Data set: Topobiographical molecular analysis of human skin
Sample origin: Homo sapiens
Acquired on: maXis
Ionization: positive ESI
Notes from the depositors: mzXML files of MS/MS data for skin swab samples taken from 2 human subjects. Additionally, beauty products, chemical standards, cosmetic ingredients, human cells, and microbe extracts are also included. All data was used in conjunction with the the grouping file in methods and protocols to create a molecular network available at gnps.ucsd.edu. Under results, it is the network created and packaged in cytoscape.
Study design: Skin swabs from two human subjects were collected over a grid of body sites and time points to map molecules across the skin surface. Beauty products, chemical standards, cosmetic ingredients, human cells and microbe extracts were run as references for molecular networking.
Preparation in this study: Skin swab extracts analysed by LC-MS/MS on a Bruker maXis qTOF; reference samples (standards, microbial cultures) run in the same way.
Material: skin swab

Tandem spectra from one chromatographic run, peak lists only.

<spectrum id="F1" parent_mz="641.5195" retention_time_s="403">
<mzs>177.1104 183.2097 221.1382 240.1554 250.1756 265.1599 280.2022 315.2870 325.1983 326.2011 337.1031 338.1102 341.1665 343.1755 359.3197 391.2529 415.2549 459.2851</mzs>
<intensities>22 12 24 11 12 14 10 22 77 18 100 32 13 14 10 10 12 32</intensities>
</spectrum>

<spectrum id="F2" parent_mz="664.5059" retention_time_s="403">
<mzs>105.0651 163.0781 174.0994 184.1162 280.0325 325.1995 326.2063 337.1071 365.1359 366.1315 378.2322 424.2915 437.2356 471.3607 481.2650 642.4064 660.5148 661.5113</mzs>
<intensities>9 9 10 10 10 52 12 10 100 29 8 8 10 9 8 9 14 12</intensities>
</spectrum>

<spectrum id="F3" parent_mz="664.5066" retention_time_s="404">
<mzs>132.0231 153.0584 183.1167 205.1895 248.1420 310.3029 325.1986 365.1345 367.1422 374.9951 377.8108 421.3765 439.1774 443.1964 505.5613 531.2897 661.5255 662.5217</mzs>
<intensities>21 26 19 19 19 20 54 100 22 19 22 24 20 22 20 19 58 21</intensities>
</spectrum>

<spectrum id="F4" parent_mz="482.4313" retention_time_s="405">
<mzs>113.1313 117.0911 133.0855 147.1133 177.1115 178.1097 183.2110 195.1227 196.1218 221.1349 239.1483 271.2617 283.1751 284.1776 315.2914 465.3777 466.3802 467.3835</mzs>
<intensities>4 5 20 4 22 3 10 4 4 4 9 7 75 8 4 100 21 7</intensities>
</spectrum>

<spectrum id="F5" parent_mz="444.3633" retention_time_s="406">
<mzs>128.9573 133.0847 163.1518 166.0879 175.0399 177.1147 210.0280 226.9371 232.1329 240.1432 276.1834 290.7430 297.0073 340.1964 341.2302 351.6916 415.2531 422.1772</mzs>
<intensities>49 100 54 51 49 69 49 54 69 51 51 69 59 67 51 67 51 67</intensities>
</spectrum>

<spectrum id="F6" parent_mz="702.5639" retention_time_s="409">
<mzs>89.0584 165.1234 177.1115 183.2098 198.8320 221.1527 271.2588 309.1950 310.1983 397.2445 503.3085 504.3053 576.7529 597.4542 641.4973 685.5092 686.5169 687.4993</mzs>
<intensities>8 8 17 15 10 9 17 13 9 18 25 11 8 11 8 100 27 11</intensities>
</spectrum>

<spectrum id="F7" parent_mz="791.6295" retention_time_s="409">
<mzs>114.1000 183.2111 228.2449 283.2543 591.3715 679.2374 707.4822 718.5056 757.4485 773.5664 774.5474</mzs>
<intensities>69 81 62 44 72 66 50 81 59 100 53</intensities>
</spectrum>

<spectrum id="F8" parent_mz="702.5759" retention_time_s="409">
<mzs>102.0647 133.0843 161.1165 177.1081 178.1204 255.1214 309.1932 330.8509 347.1799 353.2231 359.9912 365.1365 503.3083 683.5862 685.5072 686.5093 687.5093 688.5191</mzs>
<intensities>15 55 12 29 12 13 22 14 13 18 12 25 37 13 100 41 35 14</intensities>
</spectrum>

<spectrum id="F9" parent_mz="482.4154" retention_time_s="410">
<mzs>133.0858 135.0952 177.1134 183.2094 195.1228 221.1369 224.0681 228.1278 283.1748 284.1773 315.2830 330.9558 401.2382 413.8445 465.3784 466.3873 467.3858 480.3849</mzs>
<intensities>36 6 8 10 13 5 6 6 74 14 8 5 5 6 100 35 10 8</intensities>
</spectrum>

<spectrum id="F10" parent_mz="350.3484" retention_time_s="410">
<mzs>89.0641 106.0825 128.1549 133.0854 151.0312 151.0967 152.1036 160.9375 183.2153 184.2163 219.9771 263.8936 266.9025 302.9266 307.2501 333.2997 334.3055 335.3029</mzs>
<intensities>7 11 10 30 8 100 6 8 13 9 7 7 7 8 10 27 16 6</intensities>
</spectrum>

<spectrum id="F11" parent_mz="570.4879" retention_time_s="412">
<mzs>133.0858 177.1105 221.1354 222.1389 227.2448 265.1604 271.2614 272.2690 283.1801 315.2871 353.2156 359.3181 371.2280 372.2354 465.3845 553.4306 554.4340 555.4412</mzs>
<intensities>21 25 10 8 5 6 8 5 12 10 8 6 50 13 6 100 30 12</intensities>
</spectrum>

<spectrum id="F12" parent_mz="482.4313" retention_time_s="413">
<mzs>133.0852 134.0887 177.1120 183.2119 195.1229 221.1361 222.1406 265.1606 271.2652 279.2513 283.1750 284.1779 315.2884 420.7851 450.3319 465.3791 466.3804 467.3839</mzs>
<intensities>23 3 17 3 3 2 3 5 7 2 100 13 5 2 2 70 20 3</intensities>
</spectrum>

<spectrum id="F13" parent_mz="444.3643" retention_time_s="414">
<mzs>91.0506 153.1666 203.1044 287.1974 366.2226 370.8140 385.1927</mzs>
<intensities>71 71 75 68 79 89 100</intensities>
</spectrum>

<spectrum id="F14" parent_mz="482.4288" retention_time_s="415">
<mzs>111.1188 127.1453 133.0857 149.0997 177.1131 183.2083 195.1228 221.1360 257.2469 265.1699 271.2552 283.1737 284.1783 315.2903 421.3548 465.3780 466.3833 467.3821</mzs>
<intensities>4 2 16 2 11 11 2 6 2 4 6 69 11 5 4 100 22 7</intensities>
</spectrum>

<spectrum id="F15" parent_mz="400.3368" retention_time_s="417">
<mzs>161.1290 197.0109 220.8268 223.2027 285.1225 296.2889 337.2458 378.8086</mzs>
<intensities>76 96 76 100 80 76 84 76</intensities>
</spectrum>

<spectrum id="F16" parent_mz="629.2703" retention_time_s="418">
<mzs>108.0843 145.0996 201.1572 262.1106 276.1704 291.9344 336.8777 341.1901 352.6656 369.2009 385.8024 387.2173 442.3018 451.1979 451.7766 527.6399 530.7591 605.0280</mzs>
<intensities>89 79 68 100 79 82 75 71 82 68 79 82 68 82 79 71 93 68</intensities>
</spectrum>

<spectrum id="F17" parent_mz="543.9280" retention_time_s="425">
<mzs>98.0714 102.0708 133.0829 166.0854 231.1225 243.1506 248.8946 372.2633 436.7625 481.2352 484.3630 499.4520 509.9885 534.8846 535.3845 535.8824 537.8619 540.9161</mzs>
<intensities>13 15 16 14 16 15 13 13 13 15 15 13 13 100 30 27 13 19</intensities>
</spectrum>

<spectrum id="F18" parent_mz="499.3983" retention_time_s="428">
<mzs>102.0688 133.0870 143.1115 155.0648 177.1136 188.1033 331.3248 349.7704 393.2411 395.2336 490.8598 491.3599 491.8612 492.3741 493.3391 493.8394 494.3338 496.3419</mzs>
<intensities>8 10 8 8 14 8 8 15 9 14 100 49 27 13 22 11 26 8</intensities>
</spectrum>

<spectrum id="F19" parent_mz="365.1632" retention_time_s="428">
<mzs>226.1711 271.0925 313.1994</mzs>
<intensities>95 100 95</intensities>
</spectrum>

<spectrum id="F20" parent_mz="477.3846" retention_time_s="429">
<mzs>102.0660 133.0843 177.1082 200.1263 221.1341 241.2529 285.2728 287.6898 314.9680 370.7350 371.2328 460.8903 468.8448 469.3463 469.8477 471.3245 471.8239 472.3224</mzs>
<intensities>17 18 9 10 11 17 17 10 9 12 14 10 100 66 19 45 15 15</intensities>
</spectrum>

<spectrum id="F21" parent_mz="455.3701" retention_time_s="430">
<mzs>122.0643 133.0884 265.1618 340.2099 340.7198 348.7247 349.2127 351.2144 372.2860 409.8419 410.3492 438.3302 446.8306 447.3332 447.8366 448.3330 449.3091 449.8098</mzs>
<intensities>11 13 11 16 12 13 11 16 12 10 11 17 100 66 24 17 84 23</intensities>
</spectrum>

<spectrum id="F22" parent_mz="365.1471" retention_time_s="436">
<mzs>226.0965 243.1040 244.1032</mzs>
<intensities>100 71 86</intensities>
</spectrum>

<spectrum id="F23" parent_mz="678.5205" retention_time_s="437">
<mzs>169.0701 170.0780 217.9325 246.1795 261.1523 274.2179 317.2128 337.1032 338.1097 339.1183 365.1341 366.1351 397.2539 522.8101 593.7889 612.3611 629.0881 644.9344</mzs>
<intensities>40 26 30 23 28 25 25 80 42 24 100 48 24 27 25 26 27 24</intensities>
</spectrum>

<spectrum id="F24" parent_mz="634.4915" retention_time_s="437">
<mzs>95.0860 97.0836 101.0970 107.9666 155.0005 286.2823 326.9138 335.8422 338.1086 365.1400 463.9433 483.6938 574.8447 588.1342 602.2876 629.2677 630.5128 631.5204</mzs>
<intensities>85 79 61 61 58 58 70 67 67 73 64 70 58 76 73 64 67 100</intensities>
</spectrum>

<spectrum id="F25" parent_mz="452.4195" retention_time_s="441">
<mzs>133.0875 149.0610 177.1115 178.1231 181.9484 228.1278 239.1506 241.2487 257.2500 285.2769 329.3019 370.3051 380.0521 430.0200 435.3678 436.3728 436.4465 437.3785</mzs>
<intensities>23 6 14 6 6 7 57 8 6 12 6 7 7 7 100 29 6 10</intensities>
</spectrum>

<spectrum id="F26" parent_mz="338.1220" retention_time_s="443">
<mzs>131.9845 153.0070 192.9138 208.1766 241.0871 291.9377 309.2396</mzs>
<intensities>79 68 79 82 75 100 93</intensities>
</spectrum>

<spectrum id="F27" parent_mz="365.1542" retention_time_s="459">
<mzs>107.9643 243.0903 249.2205 363.0906</mzs>
<intensities>100 91 91 95</intensities>
</spectrum>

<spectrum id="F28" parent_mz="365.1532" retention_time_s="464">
<mzs>119.0844 165.0850 212.9859 220.9305 241.2136 243.1008 318.8780 319.2946 349.2946</mzs>
<intensities>87 100 87 83 79 83 79 83 83</intensities>
</spectrum>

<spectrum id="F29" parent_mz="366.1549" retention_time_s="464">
<mzs>195.1236 243.0958 288.1184</mzs>
<intensities>100 83 83</intensities>
</spectrum>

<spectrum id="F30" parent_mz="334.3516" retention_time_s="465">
<mzs>105.0326 107.9686 149.0583 195.9827 269.8587 315.1234 318.3121 319.2838 320.2937</mzs>
<intensities>55 33 100 25 20 33 20 16 23</intensities>
</spectrum>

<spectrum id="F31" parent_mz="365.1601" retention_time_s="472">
<mzs>105.0693 107.9655 155.0872 223.0990 243.0986 320.8385 363.2731</mzs>
<intensities>47 38 51 55 100 45 45</intensities>
</spectrum>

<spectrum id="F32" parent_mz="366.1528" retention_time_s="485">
<mzs>108.9956 213.0758 231.0920 243.1038</mzs>
<intensities>95 100 100 90</intensities>
</spectrum>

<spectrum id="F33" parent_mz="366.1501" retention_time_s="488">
<mzs>99.0523 132.9867 156.0690 189.0451 195.0180 313.7553 337.3482</mzs>
<intensities>88 80 92 100 88 84 76</intensities>
</spectrum>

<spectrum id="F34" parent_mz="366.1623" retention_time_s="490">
<mzs>243.0921 279.2943 318.0839</mzs>
<intensities>100 47 63</intensities>
</spectrum>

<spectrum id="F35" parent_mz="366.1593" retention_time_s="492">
<mzs>324.3411 336.2025</mzs>
<intensities>100 91</intensities>
</spectrum>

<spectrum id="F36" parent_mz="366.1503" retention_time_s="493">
<mzs>216.9239 243.1018 364.2512</mzs>
<intensities>83 100 92</intensities>
</spectrum>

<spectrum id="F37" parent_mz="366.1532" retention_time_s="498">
<mzs>243.1100 324.3259 347.3056 364.1788</mzs>
<intensities>69 100 54 49</intensities>
</spectrum>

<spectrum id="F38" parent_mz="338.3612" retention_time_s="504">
<mzs>95.0852 129.9867 184.8860 195.1792 237.2223 251.1296 255.8364 265.2565 282.2792 296.2917 303.3062 304.3170 321.3087</mzs>
<intensities>77 70 50 63 77 73 67 43 73 73 97 100 100</intensities>
</spectrum>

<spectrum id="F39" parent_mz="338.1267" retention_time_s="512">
<mzs>99.0583 224.8812 334.9243</mzs>
<intensities>100 73 73</intensities>
</spectrum>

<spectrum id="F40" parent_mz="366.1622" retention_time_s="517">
<mzs>179.0983 324.3307</mzs>
<intensities>100 77</intensities>
</spectrum>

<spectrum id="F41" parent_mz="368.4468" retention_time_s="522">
<mzs>129.9879 145.1044 165.9778 177.0871 215.1006 226.9522 257.2249 261.2518 268.2619 283.0352 283.9524 284.8107 298.0157 349.2018 365.1473 366.1395</mzs>
<intensities>21 19 20 19 20 21 20 19 22 19 26 19 24 21 20 100</intensities>
</spectrum>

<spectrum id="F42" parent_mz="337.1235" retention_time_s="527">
<mzs>107.9687 139.1532 145.9607 148.9762 150.0678 162.9007 192.9406 280.1030 321.2768</mzs>
<intensities>93 89 71 68 71 68 100 82 79</intensities>
</spectrum>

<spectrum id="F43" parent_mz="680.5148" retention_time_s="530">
<mzs>283.2667 327.0793 337.1028 365.1371 381.0794 383.1367 384.1438 401.3770 415.3296 439.2036 440.2101 441.2146 495.2646 496.2699 607.3856 663.4529 664.4553 665.4670</mzs>
<intensities>12 44 25 19 9 43 13 9 8 62 23 12 18 11 11 100 46 16</intensities>
</spectrum>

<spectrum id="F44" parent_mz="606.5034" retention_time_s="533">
<mzs>97.0638 115.1108 117.0908 173.1481 243.9483 252.0974 255.1560 300.7914 301.2122 593.3035 597.9562 598.4658 598.9597 600.9276 601.4476 603.9271 604.4255 604.5184</mzs>
<intensities>25 23 23 27 19 18 20 21 19 22 100 34 35 31 23 23 43 21</intensities>
</spectrum>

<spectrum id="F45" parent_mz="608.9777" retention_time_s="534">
<mzs>117.0924 173.1538 197.1114 218.9166 231.1973 269.7222 272.1867 283.2725 327.8956 330.2326 447.3331 597.9547 598.4554 600.4288 600.9369 606.4661 606.9718 607.4695</mzs>
<intensities>14 8 9 8 14 16 8 10 8 8 9 19 27 17 11 70 100 27</intensities>
</spectrum>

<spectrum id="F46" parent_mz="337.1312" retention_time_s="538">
<mzs>107.9652 135.0767 159.0714 182.9608 289.0607 314.0760 335.1778</mzs>
<intensities>87 100 83 96 83 96 83</intensities>
</spectrum>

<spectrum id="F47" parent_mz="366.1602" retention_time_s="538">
<mzs>109.0994 239.0877 243.0999 271.9704 324.3305</mzs>
<intensities>71 61 100 65 68</intensities>
</spectrum>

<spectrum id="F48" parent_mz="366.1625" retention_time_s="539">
<mzs>107.0861 107.9726 158.9685 167.0860 178.9199 243.0979 245.1042 247.8478</mzs>
<intensities>96 100 92 83 96 75 83 92</intensities>
</spectrum>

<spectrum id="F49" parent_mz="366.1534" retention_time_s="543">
<mzs>182.8936 203.1812 336.8958</mzs>
<intensities>73 88 100</intensities>
</spectrum>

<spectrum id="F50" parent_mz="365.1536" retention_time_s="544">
<mzs>151.0996 163.0350 164.0826 231.1616 277.9241</mzs>
<intensities>92 96 83 100 92</intensities>
</spectrum>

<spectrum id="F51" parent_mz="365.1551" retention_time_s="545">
<mzs>107.9672 127.1440 133.0876 134.9981 143.9069 162.9081 184.8859 192.9412 243.0958 278.1428 300.8709 347.3133 363.1881</mzs>
<intensities>28 37 43 40 32 100 33 32 63 35 40 32 30</intensities>
</spectrum>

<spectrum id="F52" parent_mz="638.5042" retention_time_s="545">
<mzs>115.1121 173.1525 174.1519 243.1875 270.2190 272.1966 276.2164 283.2625 327.7768 347.2501 418.3174 626.9792 627.4727 629.4536 635.4899 635.9909 636.4926 636.9904</mzs>
<intensities>15 25 12 13 12 14 12 16 14 13 14 19 41 20 100 81 62 59</intensities>
</spectrum>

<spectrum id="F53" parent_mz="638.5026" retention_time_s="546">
<mzs>115.1116 158.9660 173.1519 175.1318 175.1556 231.1941 236.2341 243.1782 269.7160 626.9641 626.9776 627.4805 629.4603 629.9550 635.4895 635.9914 636.4935 636.9920</mzs>
<intensities>20 7 24 7 7 9 7 11 12 19 10 8 10 8 100 68 44 21</intensities>
</spectrum>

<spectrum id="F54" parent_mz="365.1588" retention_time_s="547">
<mzs>158.9685 179.0155 203.0733 348.3140 349.3017</mzs>
<intensities>76 100 66 66 79</intensities>
</spectrum>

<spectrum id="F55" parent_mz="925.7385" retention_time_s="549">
<mzs>117.0860 123.9407 173.1511 175.1293 183.0979 219.1020 233.1747 292.2161 311.2915 352.8109 450.8766 797.6879 838.5778 921.1486 922.0132 922.4197 923.0172 924.0076</mzs>
<intensities>9 8 9 6 7 6 6 7 4 8 7 6 8 6 100 5 24 10</intensities>
</spectrum>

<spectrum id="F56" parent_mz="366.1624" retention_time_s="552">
<mzs>107.9665 141.1111 179.0982 180.8693 243.0946 265.1286</mzs>
<intensities>54 100 66 66 71 57</intensities>
</spectrum>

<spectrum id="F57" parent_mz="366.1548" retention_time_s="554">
<mzs>107.0740 244.1097 247.8828 293.2338 321.1986</mzs>
<intensities>92 88 100 81 73</intensities>
</spectrum>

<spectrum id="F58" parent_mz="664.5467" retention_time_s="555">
<mzs>102.9061 117.0898 203.1559 233.1748 241.1953 245.1388 269.7177 284.2634 300.7886 309.2363 311.2901 312.2258 322.9038 454.7652 495.2710 641.2592 656.4945 663.0190</mzs>
<intensities>57 100 62 89 65 59 65 97 62 59 59 59 78 62 62 68 84 78</intensities>
</spectrum>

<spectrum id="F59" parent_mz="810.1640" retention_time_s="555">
<mzs>99.0465 101.0950 107.9666 116.1158 117.0927 173.1538 228.2090 231.1619 232.2029 233.1669 239.1525 283.2634 337.1016 482.3656 640.8061 798.0147 805.1804 807.9584</mzs>
<intensities>61 48 80 48 100 57 50 48 45 50 55 45 82 52 50 55 55 48</intensities>
</spectrum>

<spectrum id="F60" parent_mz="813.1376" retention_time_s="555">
<mzs>117.0934 173.1554 181.1503 231.1963 233.1745 311.2273 385.0141 393.8022 420.0724 503.3653 761.9095 780.5768 809.6113 810.1205 810.6227 810.7259 811.1168 811.6000</mzs>
<intensities>12 27 11 11 14 8 11 9 8 8 9 11 57 76 100 8 23 15</intensities>
</spectrum>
